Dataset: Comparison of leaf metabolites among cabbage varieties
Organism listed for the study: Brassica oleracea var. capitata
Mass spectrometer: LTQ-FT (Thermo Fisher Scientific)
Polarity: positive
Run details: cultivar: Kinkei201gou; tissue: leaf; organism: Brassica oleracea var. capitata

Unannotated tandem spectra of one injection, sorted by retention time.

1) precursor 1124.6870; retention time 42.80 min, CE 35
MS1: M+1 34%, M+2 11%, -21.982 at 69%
863.501 2
864.572 2
994.563 5
995.567 8
1037.607 2
1038.585 4
1065.654 68
1066.641 100
1095.673 3
1096.674 4
1105.602 16
1106.609 25

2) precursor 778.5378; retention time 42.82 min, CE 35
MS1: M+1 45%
387.182 10
452.323 7
500.290 93
502.465 11
517.292 8
518.532 100
558.797 12
571.486 13
595.484 13
609.709 14
619.534 14
638.821 38
665.439 19
666.241 7
704.260 18
718.519 29
731.838 14
760.420 72

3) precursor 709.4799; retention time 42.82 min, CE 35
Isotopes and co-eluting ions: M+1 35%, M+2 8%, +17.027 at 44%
471.084 2
473.468 2
596.553 35
597.585 100
611.353 4
615.813 2
691.395 6

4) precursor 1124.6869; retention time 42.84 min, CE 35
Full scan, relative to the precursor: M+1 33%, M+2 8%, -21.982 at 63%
863.572 2
994.548 9
995.574 6
1037.724 4
1038.717 3
1065.664 100
1066.645 90
1095.652 3
1096.650 3
1105.621 22
1106.635 23

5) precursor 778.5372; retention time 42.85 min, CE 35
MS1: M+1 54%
282.271 10
283.207 18
461.908 16
474.877 22
492.252 27
500.434 78
518.147 100
521.500 11
527.503 13
595.099 23
597.701 10
665.456 16
666.259 16
680.184 19
700.673 22
728.632 9
732.343 15
760.580 13

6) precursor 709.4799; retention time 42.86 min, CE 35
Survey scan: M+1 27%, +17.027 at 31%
522.793 2
523.548 3
579.196 3
595.837 4
596.587 18
597.583 100
611.526 3
691.459 6

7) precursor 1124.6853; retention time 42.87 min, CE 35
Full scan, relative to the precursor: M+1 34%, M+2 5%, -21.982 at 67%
994.631 5
995.592 7
1037.612 2
1038.662 4
1065.667 51
1066.636 100
1095.697 2
1096.704 4
1105.661 11
1106.665 25

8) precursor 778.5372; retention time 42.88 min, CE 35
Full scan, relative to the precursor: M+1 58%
280.963 15
283.269 7
358.679 15
383.198 14
436.443 23
500.216 100
500.828 18
518.224 80
585.578 10
615.355 23
617.711 21
633.060 19
666.418 41
682.443 20
699.246 15
700.265 20
731.316 29
760.470 54

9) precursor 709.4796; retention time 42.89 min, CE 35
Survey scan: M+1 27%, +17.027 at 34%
497.452 2
523.385 3
579.515 3
595.859 3
597.389 100
611.363 2
659.336 2
691.579 6

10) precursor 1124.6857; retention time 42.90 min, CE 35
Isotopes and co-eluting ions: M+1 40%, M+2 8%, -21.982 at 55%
864.584 2
994.618 4
995.695 7
1038.602 4
1065.661 56
1066.633 100
1096.641 4
1105.684 13
1106.688 26

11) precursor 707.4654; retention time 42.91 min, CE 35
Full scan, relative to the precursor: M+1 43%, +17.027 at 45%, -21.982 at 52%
521.487 3
539.446 3
559.352 2
577.515 3
595.440 100
613.496 6
689.272 3

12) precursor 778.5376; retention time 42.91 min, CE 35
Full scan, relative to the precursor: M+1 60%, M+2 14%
372.094 21
500.276 58
518.275 100
549.538 42
553.381 36
587.871 11
595.763 14
615.841 12
622.301 9
635.293 9
646.137 13
665.890 25
698.077 21
700.146 32
714.378 14
716.061 12
742.833 22
760.066 59

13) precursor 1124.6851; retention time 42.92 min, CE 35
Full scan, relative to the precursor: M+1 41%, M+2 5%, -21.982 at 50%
863.485 3
864.544 2
898.703 2
994.602 8
995.684 6
1037.668 3
1038.654 3
1065.710 100
1066.637 97
1095.649 4
1096.697 2
1105.662 24
1106.641 24

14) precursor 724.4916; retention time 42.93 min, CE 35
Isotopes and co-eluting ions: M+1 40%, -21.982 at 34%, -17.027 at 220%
350.177 28
368.703 21
467.051 35
468.297 47
574.232 24
598.312 20
610.712 33
612.403 100
626.276 18
630.474 81
647.319 26
648.534 29
668.701 18
679.626 31
681.440 23
692.636 26
706.051 39
706.710 42

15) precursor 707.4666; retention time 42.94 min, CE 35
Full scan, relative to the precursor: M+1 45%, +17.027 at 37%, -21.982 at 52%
451.176 3
521.385 3
539.466 2
595.455 100
609.305 3
613.526 5
689.791 4

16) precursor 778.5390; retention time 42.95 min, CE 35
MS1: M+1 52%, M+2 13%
357.160 6
440.999 20
444.708 7
500.458 94
518.331 100
545.502 14
553.309 25
573.229 11
593.325 9
612.669 9
620.623 6
665.599 35
666.564 27
680.447 11
719.952 12
755.783 10
759.784 31
760.471 33

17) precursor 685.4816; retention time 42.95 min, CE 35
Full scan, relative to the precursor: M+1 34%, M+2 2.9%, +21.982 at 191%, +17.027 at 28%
223.096 25
259.151 39
279.047 38
285.232 31
333.007 29
405.160 25
407.203 50
428.239 69
429.268 31
447.129 81
489.252 33
505.468 73
573.470 100
587.101 98
605.658 48
614.550 34
653.416 92
667.157 58

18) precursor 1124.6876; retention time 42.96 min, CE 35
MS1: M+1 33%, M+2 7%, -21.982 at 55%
863.448 2
898.604 3
994.560 6
995.621 7
1037.694 3
1038.704 4
1065.645 96
1066.631 100
1095.656 3
1096.714 4
1105.763 26
1106.669 22

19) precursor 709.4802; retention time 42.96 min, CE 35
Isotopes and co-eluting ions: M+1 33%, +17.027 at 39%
471.365 2
514.596 2
522.406 2
523.457 4
561.390 2
595.888 4
597.398 100
611.404 5
691.270 4

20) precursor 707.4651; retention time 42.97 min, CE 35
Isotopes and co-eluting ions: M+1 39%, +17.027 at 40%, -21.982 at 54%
317.300 2
521.466 2
559.571 3
577.588 3
595.523 100
613.527 5

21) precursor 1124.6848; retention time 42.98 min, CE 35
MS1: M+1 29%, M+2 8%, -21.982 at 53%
863.462 2
994.642 5
995.592 7
1037.632 2
1038.655 4
1065.691 84
1066.648 100
1095.767 3
1096.788 3
1105.645 18
1106.641 24

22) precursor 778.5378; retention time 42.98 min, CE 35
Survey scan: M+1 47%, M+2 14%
281.221 8
281.905 6
283.220 7
285.197 6
314.266 9
345.293 7
443.396 6
500.153 100
518.398 76
589.651 6
595.625 12
665.101 7
666.086 39
718.471 6
742.107 30
742.721 29
759.520 22
760.334 44

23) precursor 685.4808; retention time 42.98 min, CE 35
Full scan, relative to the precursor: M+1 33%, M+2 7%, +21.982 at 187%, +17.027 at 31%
279.158 10
335.152 13
407.047 20
426.413 12
428.997 22
445.455 10
450.144 14
468.485 11
531.320 20
572.810 25
573.507 35
575.369 14
587.410 100
594.133 12
614.552 16
617.471 25
667.289 42
670.461 12

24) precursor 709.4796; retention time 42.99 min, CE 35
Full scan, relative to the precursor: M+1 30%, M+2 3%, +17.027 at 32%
313.251 2
331.795 3
487.301 3
523.500 3
561.741 4
596.353 21
597.479 100
611.546 9
638.655 3
691.443 4

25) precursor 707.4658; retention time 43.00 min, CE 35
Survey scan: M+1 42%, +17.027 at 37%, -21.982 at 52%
539.497 3
577.487 3
595.405 100
613.555 5
689.536 2

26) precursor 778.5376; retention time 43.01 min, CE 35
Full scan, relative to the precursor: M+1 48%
251.121 37
370.943 12
405.683 17
441.299 17
498.120 23
500.362 26
505.101 17
518.315 100
565.419 12
660.512 26
665.313 11
666.809 33
673.357 11
699.803 16
702.088 15
734.078 13
759.355 13
760.184 30

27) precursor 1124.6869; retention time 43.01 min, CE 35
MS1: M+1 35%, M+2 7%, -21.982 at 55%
863.490 3
864.639 2
898.500 2
994.555 8
995.635 6
1037.759 3
1038.668 3
1065.702 100
1066.639 96
1095.584 3
1096.579 4
1105.652 23
1106.640 26

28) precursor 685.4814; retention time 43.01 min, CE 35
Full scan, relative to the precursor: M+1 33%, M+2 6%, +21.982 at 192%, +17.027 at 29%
253.266 38
273.245 34
334.010 30
354.124 32
406.803 43
429.004 76
447.102 37
513.104 44
550.169 36
555.143 25
573.407 31
587.464 30
605.708 100
611.466 38
653.451 31
666.524 40
667.596 37
669.283 35

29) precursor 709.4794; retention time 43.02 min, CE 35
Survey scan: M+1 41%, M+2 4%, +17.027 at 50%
452.901 2
561.448 2
579.422 3
595.749 6
596.605 29
597.485 100
611.483 6
615.617 4
691.070 3
691.692 4

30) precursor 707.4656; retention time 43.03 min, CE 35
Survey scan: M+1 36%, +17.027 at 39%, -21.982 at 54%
317.233 2
539.373 2
577.477 2
595.482 100
613.593 5
689.436 3
